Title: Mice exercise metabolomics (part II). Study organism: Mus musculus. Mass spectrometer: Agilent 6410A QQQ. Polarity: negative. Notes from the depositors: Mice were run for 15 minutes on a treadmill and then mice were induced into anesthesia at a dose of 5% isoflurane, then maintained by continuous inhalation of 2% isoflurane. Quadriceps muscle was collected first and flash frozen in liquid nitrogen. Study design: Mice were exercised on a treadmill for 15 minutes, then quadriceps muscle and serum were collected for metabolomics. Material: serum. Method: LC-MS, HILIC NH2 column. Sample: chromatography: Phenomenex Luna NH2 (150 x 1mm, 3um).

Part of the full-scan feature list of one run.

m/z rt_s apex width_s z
176.053 1297 1.5e3 14 -
806.991 1297 8.8e2 43 -
121.033 1297 8.3e2 6 -
256.241 1297 7.9e2 30 -
283.270 1298 1.7e3 57 -
352.863 1298 9.2e2 11 -
549.954 1299 9.3e2 6 -
397.868 1300 1.5e3 21 -
372.976 1300 1.2e3 23 -
398.868 1300 1.2e3 12 -
414.879 1300 1.1e3 20 1
549.949 1300 1.0e3 9 -
274.886 1300 1.0e3 15 -
456.838 1300 9.1e2 14 1
173.964 1301 2.4e3 17 -
534.813 1301 1.9e3 14 1
565.955 1301 1.5e3 9 -
547.947 1301 1.3e3 9 -
158.930 1301 1.3e3 11 -
248.978 1301 1.2e3 20 -
475.845 1301 1.2e3 20 -
395.873 1301 1.1e3 26 -
543.944 1301 1.1e3 11 -
518.852 1301 1.0e3 105 -
448.006 1301 9.6e2 11 -
476.842 1301 9.1e2 16 -
587.958 1301 7.7e2 12 -
521.010 1302 1.6e3 9 -
156.955 1302 1.1e3 13 -
412.828 1302 1.0e3 17 -
370.871 1303 1.1e3 30 -
705.994 1303 8.1e2 94 -
176.049 1305 1.5e3 22 -
59.017 1305 1.0e3 91 -
171.145 1305 9.0e2 17 -
115.078 1305 8.6e2 11 -
116.967 1305 8.2e2 51 -
209.073 1305 7.9e2 17 -
366.898 1306 1.2e3 8 -
195.813 1307 1.6e3 8 -
283.266 1307 1.6e3 8 -
440.873 1307 1.4e3 10 -
156.951 1307 1.2e3 15 -
488.280 1307 8.8e2 21 -
157.126 1308 1.6e3 20 -
256.242 1308 7.7e2 10 -
209.938 1309 2.0e3 21 -
160.844 1309 1.8e3 21 -
162.841 1309 1.7e3 8 -
366.889 1309 1.4e3 10 -
332.916 1309 1.4e3 7 -
276.936 1309 1.1e3 56 -
193.057 1309 1.0e3 20 -
501.267 1309 8.1e2 20 -
253.019 1309 7.8e2 14 -
299.821 1310 1.4e3 18 -
255.825 1311 1.7e3 30 -
173.960 1312 2.6e3 18 -
197.812 1312 2.0e3 15 -
196.907 1312 1.5e3 14 -
285.098 1312 1.3e3 6 -
297.826 1314 1.8e3 34 -
366.895 1314 1.5e3 7 -
433.296 1314 1.2e3 54 -
290.907 1314 9.7e2 13 -
198.957 1314 9.6e2 6 -
449.293 1315 7.8e2 28 -
313.912 1316 1.5e3 65 -
274.884 1316 1.2e3 16 -
395.871 1316 1.1e3 35 -
249.042 1317 2.0e3 35 -
214.918 1317 1.6e3 11 -
199.808 1317 1.1e3 33 -
186.977 1317 8.0e2 43 -
310.905 1318 2.3e3 21 -
311.913 1318 1.7e3 24 -
219.850 1318 1.2e3 7 -
211.935 1318 9.8e2 18 -
195.815 1319 1.6e3 38 -
198.958 1319 1.1e3 4 -
221.846 1319 9.9e2 18 -
398.864 1320 8.7e2 10 -
197.809 1321 1.7e3 6 -
260.922 1321 1.6e3 30 -
219.846 1321 1.2e3 7 -
171.140 1321 7.8e2 16 -
121.030 1321 7.7e2 9 -
194.910 1322 1.8e3 16 -
256.237 1322 8.9e2 13 -
339.018 1322 7.6e2 6 -
155.949 1323 1.5e3 10 -
366.889 1323 1.3e3 11 -
487.283 1324 2.0e3 7 -
299.822 1324 1.3e3 15 -
176.049 1325 1.8e3 26 -
208.074 1325 1.3e3 38 -
329.923 1325 1.0e3 14 -
214.918 1326 1.8e3 8 -
444.249 1326 8.0e2 12 -
162.842 1327 1.5e3 18 -
314.909 1328 2.1e3 34 -
380.907 1328 1.0e3 16 1
194.941 1328 1.0e3 6 -
209.938 1329 2.2e3 8 -
197.811 1329 2.0e3 6 -
219.850 1329 9.5e2 7 -
143.110 1329 9.2e2 11 -
174.959 1330 2.3e3 76 -
272.888 1330 1.5e3 8 -
211.937 1330 9.4e2 12 -
283.268 1331 1.4e3 4 -
155.952 1331 1.4e3 9 -
221.846 1331 9.9e2 17 -
253.019 1331 8.9e2 6 -
230.919 1331 8.6e2 21 -
290.914 1331 7.8e2 14 -
335.905 1332 2.4e3 36 -
191.025 1332 1.8e3 7 -
157.128 1332 1.6e3 14 -
444.241 1332 7.7e2 14 -
487.288 1333 1.7e3 53 -
365.894 1333 7.7e2 22 -
314.915 1335 2.3e3 12 -
475.851 1335 8.7e2 6 -
439.878 1335 8.0e2 49 -
209.943 1336 1.8e3 12 -
366.892 1336 1.7e3 74 -
195.820 1336 1.6e3 13 -
299.830 1336 1.1e3 13 -
134.900 1336 8.4e2 11 -
380.913 1337 1.0e3 17 -
489.286 1337 8.5e2 9 -
338.903 1338 1.8e3 22 -
255.832 1338 1.5e3 13 -
397.868 1338 1.3e3 49 -
198.963 1338 9.5e2 14 -
199.813 1338 9.3e2 12 -
214.924 1339 1.7e3 12 -
194.916 1339 1.5e3 16 -
332.925 1339 1.5e3 14 -
162.847 1339 1.4e3 12 -
186.983 1339 9.9e2 13 -
442.877 1339 8.9e2 12 -
155.955 1340 1.4e3 11 -
503.281 1340 1.3e3 53 -
156.956 1340 1.2e3 9 -
260.924 1340 1.1e3 15 -
274.889 1340 1.1e3 11 -
193.063 1340 9.0e2 12 -
289.916 1341 9.6e2 9 -
370.877 1341 7.9e2 7 -
398.873 1341 7.7e2 7 -
197.817 1343 1.9e3 13 -
311.918 1343 1.7e3 13 -
283.273 1343 1.6e3 13 -
157.128 1344 1.8e3 23 -
325.026 1344 9.9e2 12 -
116.970 1344 8.7e2 13 -
230.921 1344 7.8e2 4 -
191.029 1346 1.8e3 12 -
489.282 1346 9.6e2 13 -
143.116 1346 9.1e2 13 -
433.302 1346 7.7e2 19 -
272.890 1347 1.5e3 15 -
534.813 1348 1.6e3 27 -
208.076 1348 1.2e3 10 -
276.939 1348 1.2e3 14 -
395.872 1348 1.1e3 58 -
186.977 1349 9.6e2 25 -
412.828 1349 8.7e2 75 -
121.034 1349 8.3e2 19 -
174.060 1349 8.0e2 8 -
581.948 1350 1.7e3 8 -
198.958 1350 1.2e3 17 -
372.973 1350 1.1e3 60 -
352.862 1350 1.1e3 54 -
559.939 1350 1.0e3 9 -
456.835 1350 1.0e3 48 -
414.881 1350 1.0e3 42 -
209.074 1350 9.2e2 8 -
565.946 1350 8.9e2 10 -
253.022 1350 8.7e2 12 -
176.053 1351 1.8e3 15 -
581.954 1351 1.3e3 13 -
398.867 1351 1.2e3 19 -
544.965 1351 1.1e3 8 1
578.819 1351 8.5e2 35 -
194.912 1352 1.5e3 11 -
414.878 1352 1.2e3 35 -
248.979 1352 1.1e3 29 -
158.930 1352 8.8e2 10 -
191.025 1353 1.7e3 22 -
155.950 1353 1.7e3 25 -
311.913 1353 1.6e3 22 -
196.908 1353 1.4e3 25 -
116.966 1353 8.7e2 8 -
272.892 1354 1.4e3 5 -
331.927 1354 8.4e2 5 -
297.830 1355 1.1e3 7 -
174.959 1356 2.5e3 24 -
176.048 1356 1.6e3 9 -
134.898 1356 7.8e2 17 -
473.849 1356 7.8e2 23 -
249.041 1357 1.8e3 16 -
372.979 1357 1.0e3 14 -
209.938 1358 2.4e3 23 -
489.279 1359 9.2e2 26 -
219.851 1359 9.0e2 7 -
488.286 1359 8.1e2 11 -
197.811 1360 1.7e3 22 -
209.069 1360 1.0e3 9 -
221.846 1360 9.0e2 34 -
199.807 1360 8.9e2 17 -
310.906 1361 2.1e3 22 -
176.050 1361 1.8e3 6 -
260.926 1361 1.4e3 13 -
257.824 1361 1.3e3 30 -
171.143 1361 1.2e3 17 -
230.919 1361 1.1e3 24 -
433.301 1361 8.0e2 5 -
156.950 1362 1.8e3 23 -
285.101 1362 1.5e3 11 -
290.910 1362 8.9e2 9 -
318.891 1362 7.9e2 21 -
332.920 1363 1.7e3 23 -
177.045 1363 9.6e2 23 -
276.937 1364 1.4e3 6 -
219.850 1365 1.2e3 34 -
272.889 1366 1.8e3 37 -
214.918 1367 1.8e3 40 -
313.912 1369 1.6e3 85 -
505.988 1369 9.8e2 5 -
880.023 1369 9.6e2 128 -
194.940 1369 8.4e2 9 -
162.845 1370 1.2e3 6 -
198.962 1370 9.7e2 9 -
311.917 1371 1.8e3 7 -
297.826 1371 1.7e3 71 -
380.909 1371 1.1e3 41 -
116.965 1371 9.3e2 12 -
456.840 1371 7.9e2 16 -
442.871 1372 9.7e2 33 -
314.909 1373 2.3e3 8 -
310.907 1373 2.3e3 31 -
196.910 1373 1.5e3 20 -
248.979 1374 9.5e2 6 -
294.892 1374 8.9e2 16 -
195.815 1375 1.5e3 8 -
255.825 1375 1.4e3 47 -
116.968 1375 1.0e3 33 -
705.996 1375 7.9e2 23 -
293.895 1376 9.7e2 8 -
257.928 1377 2.5e3 37 -
176.049 1378 2.0e3 8 -
157.127 1378 1.5e3 10 -
248.049 1378 9.7e2 34 -
285.105 1379 1.6e3 25 -
155.952 1379 1.5e3 24 -
256.241 1379 9.7e2 12 -
186.979 1379 9.0e2 21 -
260.924 1380 1.5e3 38 -
299.824 1380 1.1e3 38 -
285.054 1380 8.6e2 20 -
191.026 1381 1.6e3 16 -
214.921 1381 1.6e3 13 -
198.958 1381 1.2e3 19 -
209.940 1383 2.1e3 19 -
157.130 1383 1.4e3 10 -
503.285 1383 1.0e3 9 -
332.922 1385 2.1e3 20 -
156.950 1385 1.5e3 23 -
115.080 1385 9.9e2 55 -
283.268 1386 1.8e3 82 -
248.975 1386 9.8e2 20 -
442.873 1386 9.7e2 27 -
211.936 1386 9.0e2 41 -
191.023 1387 1.6e3 41 -
339.029 1387 7.8e2 12 -
287.915 1388 2.6e3 81 -
176.051 1388 1.8e3 10 -
195.816 1388 1.4e3 16 -
331.924 1388 1.1e3 36 -
257.931 1389 2.6e3 24 -
335.906 1389 2.3e3 47 -
160.846 1389 1.4e3 46 -
352.861 1389 1.1e3 18 -
274.887 1389 1.1e3 24 -
257.821 1389 1.0e3 12 -
261.061 1390 1.6e3 62 -
397.867 1390 1.4e3 45 -
194.912 1390 1.3e3 26 -
503.277 1390 1.2e3 33 -
456.837 1390 1.1e3 6 -
380.911 1391 1.2e3 16 -
263.057 1392 9.5e2 12 -
705.993 1392 8.4e2 18 -
171.140 1392 7.9e2 9 -
208.075 1393 1.4e3 13 -
414.879 1393 1.3e3 65 -
487.286 1393 1.1e3 104 -
230.921 1393 9.1e2 33 -
289.914 1394 1.1e3 80 -
199.001 1394 8.9e2 25 -
294.891 1394 7.9e2 9 -
338.898 1395 1.7e3 6 -
313.909 1395 1.4e3 10 -
160.844 1397 1.4e3 22 -
198.956 1397 1.3e3 12 -
318.891 1397 1.1e3 7 -
299.822 1397 1.1e3 16 -
456.834 1397 9.9e2 42 -
211.934 1397 8.2e2 6 -
230.925 1397 7.8e2 8 -
311.913 1398 1.9e3 29 -
442.870 1398 1.1e3 57 -
116.965 1398 9.1e2 8 -
173.080 1398 8.3e2 16 -
293.895 1399 7.7e2 14 -
276.936 1401 1.6e3 22 -
338.903 1401 1.5e3 4 -
177.044 1401 1.0e3 19 -
880.024 1403 8.9e2 30 -
365.898 1403 8.6e2 12 -
380.915 1403 8.4e2 9 -
196.907 1404 1.6e3 22 -
162.841 1404 1.5e3 20 -
197.812 1405 1.7e3 35 -
248.974 1405 9.0e2 10 -
157.126 1407 1.5e3 41 -
285.050 1407 8.0e2 7 -
155.949 1408 1.8e3 31 -
311.910 1409 1.7e3 5 -
338.900 1409 1.6e3 29 -
366.887 1410 1.6e3 19 -
395.868 1410 1.2e3 10 -
439.876 1410 1.0e3 25 -
578.814 1410 8.4e2 17 -
119.035 1412 2.5e3 177 -
487.280 1412 1.3e3 11 -
325.020 1412 1.2e3 11 -
214.916 1414 2.1e3 33 -
209.937 1414 2.0e3 33 -
198.957 1414 1.1e3 14 -
219.848 1414 1.0e3 44 -
339.030 1414 9.1e2 12 -
500.838 1414 8.5e2 18 -
212.932 1414 8.3e2 21 -
337.901 1415 2.4e3 53 -
518.852 1415 1.3e3 56 -
261.060 1416 1.7e3 40 -
397.870 1417 1.3e3 21 -
395.873 1417 1.3e3 46 -
162.842 1417 1.1e3 38 -
194.942 1417 8.9e2 10 -
272.887 1418 1.5e3 27 -
156.948 1418 1.2e3 22 -
199.808 1418 1.0e3 58 -
116.967 1418 8.1e2 10 -
299.824 1419 1.2e3 62 -
325.024 1419 1.1e3 24 -
196.906 1420 1.7e3 9 -
209.069 1420 9.4e2 18 -
248.973 1420 9.1e2 6 -
352.864 1421 1.1e3 8 -
331.927 1421 8.7e2 7 -
257.826 1422 1.2e3 11 -
256.238 1423 1.1e3 8 -
143.109 1423 9.2e2 28 -
318.891 1424 1.0e3 17 -
197.814 1425 2.0e3 17 -
352.857 1425 1.1e3 4 -
174.062 1425 9.8e2 7 -
59.017 1425 9.1e2 59 -
257.823 1427 1.3e3 35 -
294.895 1428 8.1e2 22 -
440.876 1429 2.3e3 128 -
311.914 1429 1.8e3 19 -
276.940 1429 1.4e3 9 -
299.828 1429 8.5e2 6 -
256.244 1429 7.8e2 9 -
372.973 1429 7.6e2 43 -
214.919 1430 1.7e3 25 -
366.892 1430 1.4e3 38 -
248.976 1430 1.2e3 21 -
289.916 1431 1.0e3 12 -
249.044 1432 2.2e3 15 -
370.871 1432 1.3e3 102 -
177.045 1432 1.0e3 16 -
272.886 1433 1.6e3 20 -
160.845 1433 1.4e3 32 -
335.905 1434 2.4e3 45 -
155.951 1434 1.9e3 18 -
329.926 1434 1.1e3 85 -
272.891 1435 1.6e3 20 -
255.827 1435 1.5e3 24 -
289.911 1436 1.0e3 15 -
765.100 1436 1.0e3 10 -
115.083 1436 8.8e2 11 -
173.082 1436 7.8e2 8 -
276.936 1437 1.5e3 31 -
